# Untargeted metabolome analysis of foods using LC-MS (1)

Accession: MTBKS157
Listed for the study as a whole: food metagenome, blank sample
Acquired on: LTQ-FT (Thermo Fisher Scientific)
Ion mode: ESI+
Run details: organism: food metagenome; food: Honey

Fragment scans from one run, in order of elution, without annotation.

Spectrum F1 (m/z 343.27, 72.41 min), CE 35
strong (>30%): 325.340
weak (<5%): 288.872 294.186 307.334

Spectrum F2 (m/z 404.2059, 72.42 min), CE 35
strong (>30%): 346.148 388.173 389.083
medium (5-30%): 163.011 255.232 265.976 269.311 285.955 308.212 316.083 370.651 378.236 387.235
weak (<5%): 167.090 204.948 357.439 364.934 374.812

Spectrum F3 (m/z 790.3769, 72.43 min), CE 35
strong (>30%): 611.263 675.740 693.384 718.945
medium (5-30%): 319.039 513.391 724.067 746.043 772.623

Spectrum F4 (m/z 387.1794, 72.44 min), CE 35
strong (>30%): 126.958 233.906 263.183 266.126 281.075 282.148 298.159 353.237 370.293
medium (5-30%): 119.964 128.054 214.826 245.120 264.077 265.301 341.247 369.394 371.378

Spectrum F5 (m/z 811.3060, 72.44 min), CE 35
strong (>30%): 703.076

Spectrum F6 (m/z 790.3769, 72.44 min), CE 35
strong (>30%): 661.956 743.555 772.600
medium (5-30%): 252.031 431.361 639.654 735.945 774.084

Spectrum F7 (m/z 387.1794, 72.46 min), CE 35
strong (>30%): 245.200 282.076 342.145 353.304 370.253
medium (5-30%): 118.986 127.065 183.099 225.159 233.066 260.258 264.161 266.276 280.794 296.995 298.273 357.188 369.291

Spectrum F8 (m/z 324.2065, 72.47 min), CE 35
strong (>30%): 268.154

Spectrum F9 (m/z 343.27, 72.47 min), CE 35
strong (>30%): 325.248
weak (<5%): 307.284 325.964

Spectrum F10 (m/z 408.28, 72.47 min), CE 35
strong (>30%): 289.091 355.249 372.844 390.118
medium (5-30%): 201.112 286.796 301.095 308.226 318.328 319.143 334.071 350.208 362.034 363.300 370.738 387.259 393.238 399.374

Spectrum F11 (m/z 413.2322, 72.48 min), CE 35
strong (>30%): 395.321
medium (5-30%): 211.152 240.284 241.222 255.140 269.102 296.686 297.329 308.970 313.090 319.224 322.840 325.091 341.389 377.267
weak (<5%): 285.358 299.024 340.078

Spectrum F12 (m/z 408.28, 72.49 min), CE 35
strong (>30%): 289.124 341.182 389.982 391.294
medium (5-30%): 192.173 211.786 213.141 242.950 261.216 274.213 318.148 327.246 345.238 355.229 357.072 361.684 367.341 373.462

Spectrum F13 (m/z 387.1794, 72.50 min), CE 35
strong (>30%): 260.036 262.848 264.116 266.211 280.944 282.120 298.171 352.298 370.120 371.226
medium (5-30%): 126.949 186.038 277.231 324.971 342.697 347.178 353.410 357.142

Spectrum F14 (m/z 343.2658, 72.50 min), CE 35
strong (>30%): 325.253
weak (<5%): 181.167 269.219 307.231

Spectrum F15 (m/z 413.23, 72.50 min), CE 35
strong (>30%): 395.298
medium (5-30%): 209.178 241.131 255.147 265.196 269.195 271.046 283.035 291.154 299.334 311.232 313.197 323.115 325.302 327.177 339.249 353.158 377.319

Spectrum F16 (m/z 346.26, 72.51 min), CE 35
strong (>30%): 293.298 328.155
medium (5-30%): 121.071 142.069 169.078 206.918 211.228 232.191 235.138 239.295 241.301 249.234 253.047 257.219 275.203 295.173 314.707 328.887

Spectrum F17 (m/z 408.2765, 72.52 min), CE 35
strong (>30%): 289.128 390.207 391.243
medium (5-30%): 162.893 172.900 229.145 280.324 337.390 341.653 358.887 359.664 363.326 372.746 379.186 379.970
weak (<5%): 182.844 261.138 332.228

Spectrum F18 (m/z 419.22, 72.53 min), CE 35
strong (>30%): 388.260
medium (5-30%): 387.296
weak (<5%): 281.097 282.130 329.273 370.254 401.345

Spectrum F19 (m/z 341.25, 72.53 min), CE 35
strong (>30%): 323.358
weak (<5%): 245.302 247.178 296.247 305.337 313.267

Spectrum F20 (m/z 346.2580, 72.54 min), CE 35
strong (>30%): 169.026 185.160 235.291 238.945 241.077 328.393
medium (5-30%): 149.156 150.929 155.031 164.985 221.072 262.264 275.336 305.163 310.955 331.294
weak (<5%): 172.954 233.072

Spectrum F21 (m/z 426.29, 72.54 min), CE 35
strong (>30%): 291.679 336.232 337.249 390.382 398.367 408.055 408.922
medium (5-30%): 153.108 186.047 218.137 252.975 255.304 311.163 325.126 383.339 391.071 411.443 414.765

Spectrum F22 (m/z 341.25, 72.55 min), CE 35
strong (>30%): 323.265
medium (5-30%): 247.294
weak (<5%): 135.162 305.329

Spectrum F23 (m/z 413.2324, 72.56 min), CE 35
strong (>30%): 269.267 395.360
medium (5-30%): 199.092 227.172 241.191 255.059 265.266 271.044 285.253 292.973 310.961 313.144 321.807 322.934 325.403 327.173 379.165 404.309

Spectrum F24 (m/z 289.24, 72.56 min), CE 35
strong (>30%): 253.188 271.096
medium (5-30%): 126.981 279.905
weak (<5%): 123.105 162.941 197.019 211.195 227.276 229.079 243.011

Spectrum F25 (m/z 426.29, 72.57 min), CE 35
strong (>30%): 177.100 336.188 356.885 390.122 390.864 399.480 407.913 409.328 416.838
medium (5-30%): 301.035 366.162 368.134 372.861 402.680

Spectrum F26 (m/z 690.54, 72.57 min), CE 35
strong (>30%): 438.165 477.379 632.430 672.510
medium (5-30%): 377.966 528.128

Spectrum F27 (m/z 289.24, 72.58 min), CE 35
strong (>30%): 253.175 271.091
medium (5-30%): 126.905 235.043 280.144
weak (<5%): 171.172 243.271

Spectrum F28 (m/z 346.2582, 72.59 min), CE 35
strong (>30%): 275.238 293.312 328.300
medium (5-30%): 169.008 179.129 184.126 198.143 199.166 200.235 223.203 241.152 251.067 279.320 286.120 297.037 311.264 315.365 331.880

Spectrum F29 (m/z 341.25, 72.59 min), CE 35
strong (>30%): 323.235
medium (5-30%): 247.189 305.179
weak (<5%): 121.026 253.260 324.363

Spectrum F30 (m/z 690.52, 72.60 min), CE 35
strong (>30%): 293.229 644.596 654.461
medium (5-30%): 399.956 402.453 476.406

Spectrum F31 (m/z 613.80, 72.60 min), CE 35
strong (>30%): 254.056 276.990 327.326 450.252 452.450 497.248 515.623 559.231 567.393 569.132 577.081 585.350 595.247 596.353
medium (5-30%): 306.153 412.889 433.060 551.629

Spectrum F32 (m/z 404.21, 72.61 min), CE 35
strong (>30%): 355.290 387.255
medium (5-30%): 337.227 341.249
weak (<5%): 218.190 243.188 305.770 344.006 369.372 377.791 398.470

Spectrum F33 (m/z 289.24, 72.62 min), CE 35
strong (>30%): 253.100 271.077
medium (5-30%): 127.115 198.983 271.717 280.159
weak (<5%): 135.135 184.953 187.160 205.243 207.203 243.222 273.935

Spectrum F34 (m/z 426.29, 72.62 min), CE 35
strong (>30%): 391.313 407.662 408.442
medium (5-30%): 136.939 223.250 225.008 245.105 281.001 285.219 292.843 316.247 325.320 327.310 349.137 364.090 379.973 409.324 410.312

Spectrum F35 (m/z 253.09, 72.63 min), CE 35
strong (>30%): 150.939 235.134
medium (5-30%): 112.855 153.018 177.031 178.962 199.164 207.038 216.964 225.070
weak (<5%): 120.993 129.060 129.872 167.074 181.203 185.133 197.239 211.858

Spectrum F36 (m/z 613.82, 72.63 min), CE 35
strong (>30%): 326.106 380.781 432.331 499.263 577.121 595.411 596.282 604.390
medium (5-30%): 253.103 358.229 385.402 421.388 438.259 457.074 465.355 506.042 551.461 585.319

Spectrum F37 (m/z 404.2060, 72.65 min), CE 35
strong (>30%): 386.818 387.443
medium (5-30%): 172.821 254.196 278.230 281.158 314.203 337.307 342.348 355.153
weak (<5%): 151.128 322.180 326.926 330.252

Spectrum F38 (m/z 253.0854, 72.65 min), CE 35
strong (>30%): 151.124 235.233
medium (5-30%): 121.029 128.984 161.184 166.994 169.156 175.158 177.192 183.064 189.040 195.091 197.083 207.223 217.111 225.082 238.139 239.075

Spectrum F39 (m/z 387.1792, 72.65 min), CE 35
strong (>30%): 262.991 281.096 369.250
medium (5-30%): 118.980 127.043 157.038 213.099 221.124 245.199 266.985 292.990 296.931 299.068 308.725 309.375 346.063 351.295 368.346

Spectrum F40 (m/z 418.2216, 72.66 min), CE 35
strong (>30%): 387.054
medium (5-30%): 281.089 328.381 369.274 400.787
weak (<5%): 126.961 144.922 383.109

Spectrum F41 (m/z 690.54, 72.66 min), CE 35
strong (>30%): 479.405 654.453 655.661 672.782
medium (5-30%): 390.316 505.214 510.417

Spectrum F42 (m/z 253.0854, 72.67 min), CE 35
strong (>30%): 151.143 235.046
medium (5-30%): 76.957 128.890 133.030 148.967 152.049 167.152 170.897 177.069 194.967 197.125 217.164 225.262 238.219
weak (<5%): 119.023 198.111 211.232

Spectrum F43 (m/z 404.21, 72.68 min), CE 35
strong (>30%): 355.325 387.131
medium (5-30%): 261.047 337.215 373.184
weak (<5%): 138.941 182.210 194.922 197.243 212.981 370.454 385.938 395.317

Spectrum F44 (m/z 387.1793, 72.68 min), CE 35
strong (>30%): 263.065 281.149 369.020
medium (5-30%): 118.941 126.921 197.094 208.987 233.019 245.160 253.185 265.208 285.066 296.935 299.257 313.182 327.269 351.211 353.292

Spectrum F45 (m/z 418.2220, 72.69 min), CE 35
strong (>30%): 387.160
medium (5-30%): 355.410 369.164
weak (<5%): 266.907 280.826 372.313 383.289 391.709 399.448 400.394 401.089

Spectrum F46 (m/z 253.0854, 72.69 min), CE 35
strong (>30%): 150.980 151.967 238.078
medium (5-30%): 128.853 130.031 185.174 190.044 197.114 208.124 211.198 212.231 212.952 218.169 225.219 235.204 236.088 239.163 245.275

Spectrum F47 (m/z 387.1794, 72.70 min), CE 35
strong (>30%): 126.978 281.118 368.444 369.213
medium (5-30%): 205.020 229.140 233.060 244.985 263.223 279.308 285.137 297.019 327.274 338.711 344.933 351.111 355.002 366.970

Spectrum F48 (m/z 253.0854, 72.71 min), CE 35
strong (>30%): 151.037
medium (5-30%): 152.039 226.197 236.162 238.101 239.176
weak (<5%): 129.003 130.089 152.987 167.181 169.114 210.228 225.027 235.053 245.171

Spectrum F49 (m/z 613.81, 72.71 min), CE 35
strong (>30%): 253.310 273.983 523.756 570.636 595.410
medium (5-30%): 195.151 358.330 395.327 441.254 467.530 504.572 553.342 554.153 575.245 575.996 579.254 580.603 596.559

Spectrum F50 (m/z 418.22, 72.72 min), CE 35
strong (>30%): 387.069
medium (5-30%): 281.036 369.100
weak (<5%): 267.200 355.264 371.391

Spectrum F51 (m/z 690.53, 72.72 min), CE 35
strong (>30%): 298.096 327.133 423.403 655.404 672.653 674.772

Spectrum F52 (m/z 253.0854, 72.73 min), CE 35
strong (>30%): 151.081 152.051
medium (5-30%): 128.922 153.009 169.206 170.916 186.025 191.155 215.230 222.249 225.114 226.118 238.248 239.104
weak (<5%): 103.952 129.945 180.179 197.171

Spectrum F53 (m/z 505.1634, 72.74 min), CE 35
strong (>30%): 253.148 487.068
medium (5-30%): 212.881 268.218 300.810 309.383 362.255 413.134 422.371 424.359 431.164 444.317 447.427 459.330 460.029 460.672 461.417 469.929

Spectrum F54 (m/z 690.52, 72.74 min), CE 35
strong (>30%): 527.228 562.383 591.491 610.593 619.681 654.393 660.299 672.187
medium (5-30%): 349.255 410.213 529.531 618.532 621.703 630.119 633.135 644.181 672.823 676.463

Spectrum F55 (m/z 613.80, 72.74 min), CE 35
strong (>30%): 366.242 433.189 483.686 499.557 595.080 596.068
medium (5-30%): 221.030 300.823 423.359 462.128 497.478 515.411 523.135 527.204 541.704 555.506 572.017 596.737

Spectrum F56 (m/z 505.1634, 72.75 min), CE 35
strong (>30%): 253.141 254.234 436.315 487.321 488.571
medium (5-30%): 134.126 278.320 325.991 336.086 471.232 489.425

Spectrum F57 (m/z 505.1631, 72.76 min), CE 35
strong (>30%): 253.154
medium (5-30%): 451.332 470.142 487.293
weak (<5%): 291.071 325.090 339.103 341.271 343.095 370.874 431.028 486.340 488.279

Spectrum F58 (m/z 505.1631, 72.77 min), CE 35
strong (>30%): 253.150 254.249 273.191 386.103 389.839 488.105
medium (5-30%): 327.054 331.160 381.164 385.175 428.947 456.129 460.243 465.266 470.389 472.557 487.277 488.722

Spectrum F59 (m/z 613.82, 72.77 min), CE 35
strong (>30%): 514.002 551.084 569.758 570.599 595.234 596.326 605.222
medium (5-30%): 307.153 325.311 355.143 415.173 441.434 461.395 499.417 524.699 534.476 566.934 598.494

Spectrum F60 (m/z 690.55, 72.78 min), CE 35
strong (>30%): 354.155 364.111 575.098 644.569 654.351 672.028 684.998
medium (5-30%): 529.126

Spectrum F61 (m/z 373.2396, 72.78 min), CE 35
strong (>30%): 355.199
medium (5-30%): 210.986 242.967 246.261 283.243 324.152 325.901 327.151 329.908 335.409 337.324 356.442
weak (<5%): 126.909 178.928 184.971 268.949 328.287 328.895

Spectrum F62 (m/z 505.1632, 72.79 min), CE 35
strong (>30%): 253.153
medium (5-30%): 487.181
weak (<5%): 209.238 415.351 459.062 490.678

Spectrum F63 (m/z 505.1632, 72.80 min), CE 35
strong (>30%): 253.099 254.101
medium (5-30%): 260.075 284.698 297.296 348.141 356.215 415.201 432.132 449.949 456.713 473.841 484.992 487.560 488.434 497.125
weak (<5%): 370.952 419.711

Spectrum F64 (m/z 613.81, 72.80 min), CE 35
strong (>30%): 236.899 343.121 394.835 567.358 581.720 595.457
medium (5-30%): 336.983 338.236 353.254 360.747 425.694 435.503 443.334 456.147 493.813 570.812 596.671 602.639

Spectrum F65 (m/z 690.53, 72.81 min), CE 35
strong (>30%): 511.240 521.716 574.274 587.641 639.360 646.540 672.345 681.249
medium (5-30%): 335.751 353.033 417.251 500.382 509.217 528.506 567.244 631.667 643.885 654.521

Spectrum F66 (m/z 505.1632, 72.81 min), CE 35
strong (>30%): 254.235 387.262 417.166 434.901 447.384 453.332 488.540 490.091
medium (5-30%): 197.939 253.228 311.004 331.380 378.947 393.654 477.002

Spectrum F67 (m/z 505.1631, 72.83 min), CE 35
strong (>30%): 253.864 255.267 387.024 417.053 447.274 471.077 489.058
medium (5-30%): 161.020 212.967 289.354 322.162 351.285 375.248 393.317 405.861 421.455 457.405 479.177

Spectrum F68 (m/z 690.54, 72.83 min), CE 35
strong (>30%): 523.564 528.480 576.536 651.899 676.329 678.675
medium (5-30%): 529.797 630.395 647.113 673.220

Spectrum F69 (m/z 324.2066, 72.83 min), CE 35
strong (>30%): 268.211
weak (<5%): 198.254

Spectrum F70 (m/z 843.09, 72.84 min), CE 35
strong (>30%): 545.578 590.435
medium (5-30%): 591.036 768.316 779.101

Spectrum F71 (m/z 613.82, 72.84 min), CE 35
strong (>30%): 361.289 443.355 554.634 581.527 595.177 596.122 596.957
medium (5-30%): 395.311 439.249 484.698 492.593 494.392 497.238 517.128 569.514 577.035 583.761 585.196

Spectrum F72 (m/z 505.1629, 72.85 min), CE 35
strong (>30%): 253.948 416.833 444.064 471.155 483.576 489.416 499.076
medium (5-30%): 196.892 223.175 253.020 317.257 327.272 353.264 364.957 369.053 439.863 449.347 480.092

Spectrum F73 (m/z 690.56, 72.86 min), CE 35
strong (>30%): 365.125 599.131 616.273 628.327 643.774 644.529 654.318 659.561 671.801 672.680
medium (5-30%): 288.178 586.010 673.306

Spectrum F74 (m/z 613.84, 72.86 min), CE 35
strong (>30%): 362.144 443.314 568.334 604.770
medium (5-30%): 310.046 318.127 427.209 433.202 489.263 575.543 596.122
